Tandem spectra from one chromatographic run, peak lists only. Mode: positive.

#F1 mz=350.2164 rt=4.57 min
MAJOR (over 33%)	101.0597, 111.0803, 113.0596, 115.0753, 123.0805, 125.0597, 169.0858, 221.0417, 239.0044, 250.1412, 269.9395, 309.1313, 313.2756, 313.2892, 325.1882, 336.0464

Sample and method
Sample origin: Mus musculus
Instrument: Q Exactive
Material: primary neuronal culture
Method: Q Exactive, C18 reverse phase, ESI positive, data-dependent MS/MS
Extract: methanol-water (1:1), C18 fractions
Study: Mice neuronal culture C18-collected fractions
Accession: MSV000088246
